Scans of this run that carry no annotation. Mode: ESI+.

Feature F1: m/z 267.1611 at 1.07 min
**above 33% of base peak** 163.0199,171.0912,267.1607
**8-33%** 97.0781,122.0947,144.0800,145.0073,147.1173,154.0619,164.0211,173.0621,176.9877,205.0317,223.0373,238.1334
**below 8%** 96.0716,118.0636,143.0761,181.0334,184.9736,191.9735,226.9806,241.9929

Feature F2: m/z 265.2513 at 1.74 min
**above 33% of base peak** 97.0763,163.0184,171.0910
**8-33%** 145.0066,154.9426,163.1182,164.0192,172.0970,181.0302,196.0401,205.0303,263.2348
**below 8%** 121.0107,123.0804,139.0738,223.0429,237.1616,238.1406

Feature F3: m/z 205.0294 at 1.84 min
**above 33% of base peak** 145.0073,163.0195
**8-33%** 102.9988,135.0326,135.0532,151.0491,159.9659,163.0863,164.1177,178.0739,178.1210,179.0805,181.0270,182.0341,185.0437,203.0513
**below 8%** 108.0401,148.0646,158.0067,162.0776,162.9922,164.0298,187.1276,205.0303

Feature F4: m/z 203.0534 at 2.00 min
**above 33% of base peak** 145.0072,163.0173
**8-33%** 118.9395,119.0313,121.0041,122.9999,162.0402,162.0769,170.1129,179.9845,181.0307,203.0515
**below 8%** 135.0552,151.0475,159.9690,177.9879,178.1202

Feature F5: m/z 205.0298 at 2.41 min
**above 33% of base peak** 145.0055,163.0184
**8-33%** 101.0163,102.9964,104.9884,134.1167,173.0986,181.0294,186.0333
**below 8%** 98.9795,121.0067,135.0546,151.0521,164.0220,203.0513

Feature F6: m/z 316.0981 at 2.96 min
**above 33% of base peak** 255.0869,316.0982
**8-33%** 127.0301,247.0411,256.0907,260.0716,288.0682
**below 8%** 105.0333,148.0889,152.0301,153.0410,157.0789,165.0488,174.0829,206.0135,213.0544,214.0586,215.0752,227.0752,230.0927,233.0674,244.0967,254.0835,257.0957,261.0564,288.1122,289.0654,290.0648

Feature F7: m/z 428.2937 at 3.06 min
**above 33% of base peak** 194.0509
**8-33%** 148.0620,195.0531,196.0449,389.1086,390.1082,391.1013
**below 8%** 149.0625,163.0794,197.0469,296.0755,341.2355

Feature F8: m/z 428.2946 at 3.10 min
**above 33% of base peak** 194.0497
**8-33%** 148.0609,195.0509,196.0457,389.1078
**below 8%** 149.0631,162.0804,205.1432,219.0857,370.9769,390.1101,405.2686

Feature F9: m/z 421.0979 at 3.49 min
**above 33% of base peak** 210.0448
**8-33%** 164.0584,211.0462,421.0975
**below 8%** 165.0545,176.0547,194.0517,209.9968,212.0406,360.0191,374.9942,386.4762

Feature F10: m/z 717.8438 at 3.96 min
**above 33% of base peak** 120.0813,245.1122,318.1808,324.1578,358.1604,380.6767,717.8474
**8-33%** 142.0523,211.1065,268.1291,273.1542,310.1565,313.1736,319.1788,341.1617,359.1749,371.6762,381.6785,387.2431,415.2485,419.1870,421.2013,428.1934,464.7297,550.2668,584.2548,697.2919,698.3096

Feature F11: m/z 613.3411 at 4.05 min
**above 33% of base peak** 613.3378
**8-33%** 209.8527,223.0917

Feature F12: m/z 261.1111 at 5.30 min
**above 33% of base peak** 261.1115
**below 8%** 144.0435,149.1006,182.0612,187.1122,191.9754,198.9936,204.1545,259.1285,259.1672

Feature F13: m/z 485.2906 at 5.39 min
**above 33% of base peak** 102.0665,227.1830,235.1320,246.1170,261.1105,261.1513,262.1161,319.2341,337.1021,337.2491,388.6535,412.2828,413.2722,448.2941,466.3199,485.2864
**8-33%** 145.0475,149.0583,213.1713,223.1537,295.0860,297.1374,313.1243,430.2968,467.3138,470.3047,472.2803

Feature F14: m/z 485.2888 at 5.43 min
**above 33% of base peak** 227.1450,261.1114,319.2449,338.2604,412.2825,430.3078,466.3174,470.2893
**8-33%** 137.0578,153.0595,185.1413,209.0844,262.1075,266.1745,267.0955,279.0898,323.1217,329.1060,337.2509,375.6881,387.1418,393.1075,413.2649,431.2988,449.1703,449.3036,450.7531,467.3239

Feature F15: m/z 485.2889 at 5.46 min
**above 33% of base peak** 173.0801,178.0821,244.1245,261.1109,266.1740,412.2895,413.2655,430.2996,448.3080,466.3162
**8-33%** 136.0584,158.0816,163.0749,171.1023,197.1260,209.1306,251.1440,265.1804,277.1446,309.2505,328.1363,373.7018,414.2866,437.2264,450.3034,468.3297,470.2836,485.2818

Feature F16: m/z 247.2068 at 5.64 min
**above 33% of base peak** 247.2052
**8-33%** 105.0715,123.0786,136.0864,137.0962,142.0809,161.0999,163.1079,194.0542,237.1339,245.2307
**below 8%** 123.1166,135.0854,145.1027,146.1035,147.1118,149.1006,156.0934,159.1169,162.0994,174.0801,175.1251,179.1798,185.1629,202.1052,229.1028,231.1782

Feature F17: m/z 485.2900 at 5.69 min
**above 33% of base peak** 337.2542,412.2842,413.2750,430.2958,448.3059,466.3166,485.2915
**8-33%** 109.1057,121.0492,187.1530,197.0941,209.1339,232.1803,249.1403,261.1077,268.1942,306.2186,309.2608,319.2397,338.2560,347.7226,414.2764,428.0142,431.3028,450.3245,467.3197,470.2952,476.2767

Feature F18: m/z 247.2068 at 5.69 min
**above 33% of base peak** 247.2076
**8-33%** 136.0935,137.0950,145.0082,149.0973,157.1013,162.0985,173.1548,231.0936,245.1148,245.2243
**below 8%** 105.0702,109.0607,109.0997,122.0720,159.1155,163.1089,183.1254,185.9295,186.0136,187.1449,193.0926,245.1868

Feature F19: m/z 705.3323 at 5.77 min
**above 33% of base peak** 261.0808,279.0925,297.1020,483.2066
**8-33%** 149.0647,163.1127,280.0970,357.0936,375.1024,393.1118,413.1492,484.2102,485.2077,505.1452,523.1603,541.1586,597.2314,653.2934
**below 8%** 262.0828,298.1076,394.1231,395.1439,397.2143,431.1660,463.1319,469.2172,579.2316,654.3001

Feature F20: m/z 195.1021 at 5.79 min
**above 33% of base peak** 195.0991
**8-33%** 193.1228
**below 8%** 137.0654,139.0448,167.0664

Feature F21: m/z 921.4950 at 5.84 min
**above 33% of base peak** 245.1111,280.1684,358.1601,459.2931,471.2114,493.4034,565.9695,578.4147,584.2508,600.6082,615.8766,810.2163,921.4861
**8-33%** 199.1050,357.1755,359.1658,393.2097,516.2283,664.1935,697.3243,698.3110,725.4760,726.4924,918.4939

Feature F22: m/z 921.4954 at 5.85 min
**above 33% of base peak** 245.1174,358.1653,471.2099,584.2614,921.4941
**8-33%** 199.1106,211.1082,227.1067,285.1228,359.1680,398.2093,408.3085,411.7759,459.2968,459.7949,472.2185,502.2422,550.4232,578.4219,585.2684,585.4076,602.3118,697.3120,697.4974,698.2988,707.4594,725.4922,726.4865

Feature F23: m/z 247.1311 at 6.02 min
**above 33% of base peak** 247.1302
**8-33%** 123.0775,128.0623,129.0772,135.0783,136.0859,137.0972,142.9570,147.1158,149.0992,161.1025,163.0235,177.0251,185.0763,189.1300,195.0751,203.1313,204.1361,231.1381,231.1927,245.0776,245.1176,245.1546
**below 8%** 199.0777

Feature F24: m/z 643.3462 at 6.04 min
**above 33% of base peak** 333.1681,335.1836
**8-33%** 277.1059,334.1724,337.1052
**below 8%** 223.1394,333.1213,336.1841,399.1711,423.1633,503.3893,517.2806,640.3659,641.2979,641.6348

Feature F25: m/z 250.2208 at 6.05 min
**above 33% of base peak** 149.1034,250.2232
**8-33%** 122.0907,135.0823,136.0918,137.0937,138.0934,142.0824,145.0108,146.1106,148.0854,148.1151,150.1058,151.0779,156.0942,162.0377,163.1038,165.1295,171.1236,173.0489,177.1267,189.0904,189.1311,215.1831,233.0795,248.2064

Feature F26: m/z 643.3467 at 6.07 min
**above 33% of base peak** 333.1669,334.1713,335.1823,337.1059
**8-33%** 331.1531,336.1844
**below 8%** 149.0597,238.1127,297.0862,298.1082,329.1674,338.1070,437.1993,518.2894,640.9993,641.6695

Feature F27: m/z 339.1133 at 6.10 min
**above 33% of base peak** 337.1051
**8-33%** 337.1992
**below 8%** 121.1009,131.0845,151.0753,161.0959,171.0922,171.1365,181.1090,205.1144,239.1120,249.1533,266.1785,294.1871,321.1727,330.2251,336.1834

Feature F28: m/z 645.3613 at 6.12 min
**above 33% of base peak** 333.1692,335.1826,337.1049
**8-33%** 334.1717,336.1881,338.1101
**below 8%** 239.1312,245.0955,267.1940,297.0949,311.1854,317.1805,327.1479,332.1859,335.1197,336.1171,339.1107,339.1483,339.2444,351.1500,371.1732,393.1111,394.2570,450.1664,491.2730,567.2430,623.6127,643.2792

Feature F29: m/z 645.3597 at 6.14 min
**above 33% of base peak** 333.1669,335.1816,337.1042
**8-33%** 334.1693,337.1808,338.1047
**below 8%** 149.0619,179.1067,198.0474,253.1113,278.1037,311.1844,317.1798,327.0779,333.0686,336.1902,339.1111,351.1717,355.1418,369.1547,390.1097,537.1348,567.8254,643.2521

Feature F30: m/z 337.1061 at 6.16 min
**above 33% of base peak** 337.1048
**8-33%** 335.1815,335.2970
**below 8%** 150.1015,239.1409,252.1469,275.1172,275.1664,277.0972,277.1786,279.1183,293.1697,297.0926,302.1685,319.2333,322.2863,324.1885,331.1235,335.2578

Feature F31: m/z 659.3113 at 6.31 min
**above 33% of base peak** 333.1672,349.1422,350.1425,367.1442,385.1576,659.3084
**8-33%** 275.0542,293.0693,311.0790,311.1850,323.1609,337.1118,345.2041,347.1872,347.2234,348.1899,349.2049,351.1441,351.2099,352.1736,353.1332,353.1801,368.1441,383.1273,506.2579,579.2318,645.3238
**below 8%** 312.2195

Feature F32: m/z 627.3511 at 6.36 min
**above 33% of base peak** 333.1681
**8-33%** 317.1744,334.1697,335.1789,337.1055
**below 8%** 133.0961,194.0771,303.1512,315.1661,317.1337,317.2122,318.1688,318.2041,318.2890,319.1910,328.1181,331.1509,388.2812,456.1779,526.1887,597.2423,599.4315

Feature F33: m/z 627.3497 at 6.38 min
**above 33% of base peak** 333.1676,337.1048
**8-33%** 315.1583,317.1330,334.1688
**below 8%** 67.1012,154.1589,171.1003,276.0713,286.2508,297.1514,299.1121,312.1909,313.1614,317.1729,324.1412,332.1579,332.8908,335.1796,336.1745,351.1569,355.1624,357.1748,551.2617,559.7499,625.2451

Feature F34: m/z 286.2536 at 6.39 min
**above 33% of base peak** 286.2527
**8-33%** 247.1337
**below 8%** 97.0668,102.0926,106.0692,126.1297,148.1199,159.1131,171.0809,185.1213,216.1073,225.1514,227.1135,232.0620,245.1115,248.1324,251.2038,259.2098,265.1357,267.1994,271.0818,279.1376,280.1039,284.1508,284.2244,284.2523

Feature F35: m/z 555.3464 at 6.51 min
**above 33% of base peak** 131.0822,244.1297,357.1777,555.3455
**8-33%** 142.0525,199.1093,245.1311,294.1422,316.7222,325.7329,331.1516,331.2315,333.1623,337.1028,338.1112,358.1746,387.7683,480.3845,481.3026,481.3926,481.7999,482.3094,490.3064,508.3908,537.4101,546.8284,547.3376
**below 8%** 547.8329

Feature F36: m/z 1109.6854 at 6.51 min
**above 33% of base peak** 357.1785,1109.6823
**8-33%** 244.1262,358.1789,753.5132
**below 8%** 131.0815,227.1377,246.1287,359.1886,470.2620,555.4222,556.4083,640.4307,707.5103,727.5078,754.5137

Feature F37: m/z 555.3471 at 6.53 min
**above 33% of base peak** 131.0818,244.1306,357.1771,555.3473
**8-33%** 199.1068,227.1009,267.1331,305.7355,325.7319,326.2299,333.1689,337.1004,338.1057,358.1800,387.2634,433.7984,453.3648,465.3662,476.3146,480.3848,481.3034,481.3847,481.7929,482.3068,517.8455,537.4003,546.8344,547.3361

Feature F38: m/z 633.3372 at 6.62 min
**above 33% of base peak** 337.1060
**8-33%** 338.1072,339.1549,613.3311
**below 8%** 136.0423,187.2391,244.1325,276.0417,285.0822,299.1206,301.1023,333.1662,335.1830,336.1895,337.2433,339.1098,339.2197,340.1603,405.2395,444.0774,462.1916,553.2670,555.3262,561.2482,587.3932,614.3313,631.2784,633.3369

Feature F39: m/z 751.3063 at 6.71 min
**above 33% of base peak** 437.1936
**8-33%** 337.1013,438.1979
**below 8%** 168.0773,263.2597,339.1570,346.2514,430.1434,439.2094,450.2838,615.9325,711.2427

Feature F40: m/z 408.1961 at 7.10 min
**above 33% of base peak** 408.1983
**8-33%** 92.9698,107.0518,117.9749,122.9801,146.0937,147.0817,169.1036,184.0738,219.1765,220.1748,255.0489,272.1331,273.0515,277.0235,297.0997,311.1106,349.1626,390.1825
**below 8%** 123.1191,161.0580,275.0851,293.0974,300.3066,305.1440,329.1182,363.1377,406.3144

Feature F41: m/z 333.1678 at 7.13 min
**above 33% of base peak** 149.0612,333.1684
**8-33%** 219.1776
**below 8%** 105.0316,127.0876,147.0848,161.1024,163.0324,177.0406,211.1040,244.0064,249.1342,259.0404,284.2947,296.7230,318.2473,331.1942,331.3484

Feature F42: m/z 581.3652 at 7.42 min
**above 33% of base peak** 581.3662
**8-33%** 209.1249,229.9224,277.2161,337.1039,454.2184,578.3477,579.2804
**below 8%** 265.1740,301.1660,317.1741,327.0776,331.1578,338.1200,351.8966,357.2067,359.2017,382.0565,461.7473

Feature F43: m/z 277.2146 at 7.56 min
**above 33% of base peak** 149.0228,161.0959,221.1183
**8-33%** 121.0324,146.0745,150.0284,173.1379,175.1126,203.1078,219.0973,275.1623,277.2111
**below 8%** 113.0715,115.0596,137.0594,153.1259,158.1086,160.0884,179.1082,182.0932,192.1749,193.1217,205.0933,219.2145,235.1605,241.2677,261.2256,275.1988

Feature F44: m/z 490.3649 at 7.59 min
**above 33% of base peak** 150.0635,168.0783,211.1710,235.1686,257.1536,281.2413,293.2117,299.1643,359.1991,490.3694
**8-33%** 169.0819,212.1673,236.1304,236.2129,263.1976,300.1710,301.1388,317.1795,353.2733,363.4502,370.8658,373.7323,384.7467,402.2780,407.3416,421.2105,471.3336,488.3487

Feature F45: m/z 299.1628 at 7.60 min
**above 33% of base peak** 299.1623
**below 8%** 109.0989,135.1182,145.9905,149.1359,151.1516,157.0995,159.0818,182.0718,194.0734,205.1977,207.0522,215.1524,230.1031,237.1798,245.0824,257.1476,257.2434,259.1634,265.0593,295.0975,297.1817,297.2940

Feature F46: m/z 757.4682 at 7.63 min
**above 33% of base peak** 757.4675
**below 8%** 184.0789,351.2885,367.1451,440.3118,485.2352,545.3388,719.1270

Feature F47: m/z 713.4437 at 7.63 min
**above 33% of base peak** 713.4448
**below 8%** 164.0593,199.1015,221.2601,312.1989,313.2469,337.1035,365.1358,366.1339,369.7372,373.1024,396.1216,421.2309,423.2387,452.2745,649.7159,710.4887,711.3846

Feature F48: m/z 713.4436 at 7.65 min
**above 33% of base peak** 713.4437
**below 8%** 184.0676,207.1029,333.1920,371.1515,399.3105,421.2267,431.1844,437.2302,441.3068,449.2195,453.3197,545.3796,548.3192,556.2787,586.3475,597.3323,709.4862,710.4824

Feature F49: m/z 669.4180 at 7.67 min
**above 33% of base peak** 669.4172
**below 8%** 163.0749,184.0705,243.1117,337.1208,365.1375,378.1822,395.1756,413.2270,413.2667,561.3511,653.2889

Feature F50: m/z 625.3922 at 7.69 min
**above 33% of base peak** 625.3889
**8-33%** 365.1359
**below 8%** 184.0753,285.1378,287.1514,313.0986,333.1656,343.1609,349.2018,353.1766,365.0327,365.2569,367.1525,384.7309,565.8030

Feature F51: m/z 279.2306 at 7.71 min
**above 33% of base peak** 149.0235
**8-33%** 150.0287,277.2513
**below 8%** 47.9103,120.9616,121.0281,135.0811,137.0597,149.0959,161.1004,165.1282,178.1589,180.1413,189.0337,205.0855,219.1320,219.1722,221.1144,235.1696,248.2358,257.1326,261.1852,261.2205,262.2508,263.2394,277.1567,277.1688,277.2151

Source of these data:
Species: Tunicata
Mass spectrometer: Bruker Maxis qTOF
Preparation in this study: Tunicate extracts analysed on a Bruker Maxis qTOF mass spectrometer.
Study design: Extracts of South African tunicates were profiled by LC-MS/MS for molecular networking. The runs are individual collected specimens with no designed comparison.
Run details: setting: South Africa marine collection; material: tunicate extract; method: Bruker Maxis qTOF
Study: South African Tunicate Collection
